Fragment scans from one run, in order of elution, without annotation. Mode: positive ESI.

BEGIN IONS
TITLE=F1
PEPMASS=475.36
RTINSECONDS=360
249.1381 5
347.2916 5
362.4010 24
369.3209 4
371.2832 4
387.3651 9
399.3515 11
401.2423 12
411.2581 4
413.3180 12
415.1601 14
425.1426 4
429.3565 5
431.4041 35
432.2868 4
439.1852 8
443.2746 69
444.2281 4
445.3677 4
447.3511 8
457.3570 100
458.3864 10
END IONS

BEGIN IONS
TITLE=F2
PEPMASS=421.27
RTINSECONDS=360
291.2482 8
307.1433 6
333.2742 7
345.3405 11
347.3685 17
359.0878 14
361.1489 42
362.2575 6
371.3382 10
375.2639 11
376.4617 8
377.2569 23
378.3578 6
379.3488 7
384.9235 7
389.3070 100
390.3140 25
391.3651 6
393.2433 12
402.6723 6
403.3567 66
404.1854 15
END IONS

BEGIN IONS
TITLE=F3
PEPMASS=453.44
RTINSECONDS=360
209.2073 3
322.3403 15
325.2448 3
340.3495 2
349.3235 3
351.2386 2
365.3073 3
377.2593 3
379.2444 7
389.2900 2
391.3593 5
393.3189 11
394.2761 2
403.2450 4
407.2374 2
409.2531 10
417.2292 4
421.2345 50
422.2578 6
425.3425 3
435.3617 100
436.2396 7
END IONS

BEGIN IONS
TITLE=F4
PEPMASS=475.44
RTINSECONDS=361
347.3167 9
362.3383 26
363.3328 8
373.2627 5
387.3801 9
399.2984 10
401.3097 16
411.2701 5
413.2875 15
415.2911 20
416.3372 5
417.4195 5
429.3071 5
430.7203 7
431.3471 38
439.3297 13
443.2697 83
444.2683 10
445.2960 7
447.3459 10
457.3564 100
458.4329 22
END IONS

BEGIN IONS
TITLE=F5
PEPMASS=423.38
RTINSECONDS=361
263.1463 5
309.1902 6
319.2361 5
333.2655 6
335.2434 9
347.2797 7
349.3644 19
359.2336 4
361.2379 14
363.2166 40
364.1058 4
365.2372 5
373.2773 6
377.1982 7
378.3382 7
379.2655 24
387.3486 7
391.2193 100
392.3373 14
395.1808 5
405.2529 70
406.3741 11
END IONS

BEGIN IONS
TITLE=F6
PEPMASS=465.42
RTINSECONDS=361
333.2137 6
335.1790 4
337.3338 5
349.1827 5
351.2280 5
359.3324 6
361.2333 9
375.2828 6
377.2811 8
389.3101 11
391.1777 28
403.3250 16
405.2813 38
407.4033 5
415.3384 5
419.3603 6
421.3116 26
429.2221 6
433.2697 100
435.4290 8
437.2769 5
447.2709 66
END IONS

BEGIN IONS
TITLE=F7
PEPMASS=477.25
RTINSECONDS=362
335.3264 4
349.2675 6
361.3609 4
363.3597 6
373.3818 7
375.3444 5
389.3251 8
401.2896 13
403.2765 15
415.2220 20
417.3324 24
431.2712 6
432.4005 4
433.3364 43
441.2661 14
445.2504 100
446.3810 5
447.3245 5
449.2626 7
458.7167 15
459.3401 60
460.3272 6
END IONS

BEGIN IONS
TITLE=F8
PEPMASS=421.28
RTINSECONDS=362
231.0578 7
291.3093 10
293.2342 9
317.3842 8
329.2687 9
331.2866 6
333.2328 13
345.2472 7
347.3025 31
348.1731 6
359.2442 13
361.1798 52
362.2719 6
363.3085 10
375.3262 17
377.4042 34
385.4108 11
389.2160 100
390.2304 11
393.4126 10
403.2506 81
404.2961 17
END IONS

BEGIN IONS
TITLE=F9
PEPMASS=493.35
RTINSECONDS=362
335.3162 5
347.2408 4
365.3095 5
389.3606 6
391.3212 5
405.3247 7
417.3550 7
419.2691 20
429.3058 5
431.2614 16
433.2317 29
434.4479 5
443.2387 4
447.2614 6
448.6513 4
449.4131 27
457.3564 7
461.2604 100
462.2550 6
463.3810 5
465.3756 5
475.2415 66
END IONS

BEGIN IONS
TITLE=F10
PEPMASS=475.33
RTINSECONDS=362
249.2013 6
315.1547 4
317.3176 4
344.3329 3
347.3375 7
371.3356 3
387.3383 6
399.2951 8
401.3841 12
411.2744 3
413.3355 12
415.3406 21
425.1859 5
429.3741 5
431.3282 30
439.3477 8
443.3214 78
444.2296 5
445.3795 6
447.3780 4
457.3607 100
458.4138 9
END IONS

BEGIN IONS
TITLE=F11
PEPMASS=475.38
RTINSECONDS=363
249.2520 5
344.3417 3
345.3353 4
347.3925 8
357.1861 4
362.3799 22
371.2041 4
387.2581 6
399.2886 6
401.3026 11
413.3980 11
415.2558 24
416.3517 4
431.2791 33
432.4675 3
439.1679 9
443.2641 74
444.2504 7
445.2976 7
447.1702 5
457.3632 100
458.3413 16
END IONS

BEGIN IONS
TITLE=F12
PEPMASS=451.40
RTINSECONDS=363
345.1992 7
347.2608 7
349.3047 11
363.3458 20
365.2227 9
375.3846 7
377.2916 20
378.2931 7
389.2937 15
390.6501 9
391.3445 39
392.2438 17
393.3529 8
405.2760 11
407.3041 35
408.4487 9
415.3416 9
419.2619 100
420.3387 36
421.3377 8
433.2835 57
434.3622 32
END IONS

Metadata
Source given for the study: uncultured eukaryote
MS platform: LTQ XL
Preparation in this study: Seawater dissolved organic matter extracted on PPL resin, eluted with methanol; LTQ XL mass spectrometry.
Study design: Solid-phase extracts of marine dissolved organic matter from seawater collected at a pier were analysed by mass spectrometry. The runs are test injections of the extracts plus a methanol blank, with no experimental comparison.
Method: LTQ XL
Extract: PPL resin solid-phase extraction, methanol eluate
Setting: pier seawater
Material: marine dissolved organic matter from seawater
Title: SIO Pierwater Marine DOM extract by PPL Resin
MassIVE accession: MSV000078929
